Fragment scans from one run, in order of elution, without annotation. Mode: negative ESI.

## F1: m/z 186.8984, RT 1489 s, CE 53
61.646 49
61.988 999
62.504 42
68.110 44
87.736 52
122.896 455
186.899 90

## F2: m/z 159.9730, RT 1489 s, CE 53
61.988 999
65.776 44
78.717 49
109.258 49
141.870 105

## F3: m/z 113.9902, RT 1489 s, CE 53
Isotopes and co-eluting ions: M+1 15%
68.996 999
69.999 970
85.922 364
91.991 607

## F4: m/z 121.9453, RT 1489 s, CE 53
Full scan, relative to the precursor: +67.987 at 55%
61.988 999
70.955 108
77.644 124
85.489 109
86.676 123
94.031 390

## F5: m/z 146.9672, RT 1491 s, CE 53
61.988 999

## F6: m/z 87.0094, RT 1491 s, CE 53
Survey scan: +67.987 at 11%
51.289 398
53.881 336
56.752 356
61.285 381
87.009 999

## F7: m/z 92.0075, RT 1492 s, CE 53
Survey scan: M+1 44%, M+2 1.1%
52.268 999

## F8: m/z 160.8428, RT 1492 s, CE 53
57.692 101
61.988 123
91.989 106
154.305 104
160.843 999

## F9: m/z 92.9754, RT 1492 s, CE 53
65.015 999
82.998 501

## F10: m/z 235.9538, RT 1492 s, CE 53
61.988 999
91.992 51

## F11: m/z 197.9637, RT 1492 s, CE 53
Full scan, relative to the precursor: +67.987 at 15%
61.988 999
68.996 181
112.987 50

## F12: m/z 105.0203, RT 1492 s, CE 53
51.812 83
59.014 999
59.046 84
69.218 95
90.680 102

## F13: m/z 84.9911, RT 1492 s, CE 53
52.965 210
56.801 194
77.460 214
84.991 999

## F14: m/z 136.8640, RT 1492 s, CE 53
79.958 187
91.991 192
93.035 348
136.864 999

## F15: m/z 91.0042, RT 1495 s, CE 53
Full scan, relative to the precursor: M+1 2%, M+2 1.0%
54.993 921
59.038 738
61.998 822
69.100 884
72.036 792
76.007 836
77.929 999
88.062 804
88.955 747
89.045 773

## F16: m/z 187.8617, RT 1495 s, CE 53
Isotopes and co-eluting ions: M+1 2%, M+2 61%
61.988 999
141.869 503
159.880 355
187.862 67

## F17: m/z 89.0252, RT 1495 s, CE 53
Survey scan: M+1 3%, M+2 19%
50.576 34
57.748 34
59.069 32
71.014 58
77.178 35
78.670 41
82.838 36
89.025 999

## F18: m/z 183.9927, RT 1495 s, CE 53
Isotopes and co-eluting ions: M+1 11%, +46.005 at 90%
68.996 999
69.999 457
90.073 55
112.987 75
113.990 221
124.167 58
137.907 78
164.988 61

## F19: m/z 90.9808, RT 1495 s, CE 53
50.213 782
59.190 710
59.344 842
59.985 999
64.319 803
65.680 863

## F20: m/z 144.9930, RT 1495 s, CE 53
52.423 450
63.988 413
71.038 442
80.996 999
100.445 548
118.648 487

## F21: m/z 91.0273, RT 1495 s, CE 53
50.514 772
58.086 917
58.370 903
64.799 853
88.414 999

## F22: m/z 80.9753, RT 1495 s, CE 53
59.996 999
64.176 874

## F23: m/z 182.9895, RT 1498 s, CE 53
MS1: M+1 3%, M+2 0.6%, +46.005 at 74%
68.996 999
112.987 282

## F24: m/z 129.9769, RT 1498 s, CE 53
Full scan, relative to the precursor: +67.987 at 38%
61.988 999

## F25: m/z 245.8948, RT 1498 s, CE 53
61.988 999

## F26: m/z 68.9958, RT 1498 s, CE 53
63.362 999

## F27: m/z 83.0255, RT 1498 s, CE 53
70.088 96
71.091 101
71.981 98
73.964 109
83.026 999

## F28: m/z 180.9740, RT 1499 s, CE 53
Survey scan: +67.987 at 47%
61.989 304
68.996 330
92.921 999
120.022 263

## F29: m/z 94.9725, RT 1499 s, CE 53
50.178 504
50.743 490
56.236 500
68.590 494
71.708 637
71.788 579
91.992 999

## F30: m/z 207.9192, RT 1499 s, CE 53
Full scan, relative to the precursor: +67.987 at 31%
51.945 64
56.930 68
61.988 999
87.926 116
91.993 149
137.963 82
159.004 83

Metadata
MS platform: Thermo Q Exactive Orbitrap
Run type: blank
Study: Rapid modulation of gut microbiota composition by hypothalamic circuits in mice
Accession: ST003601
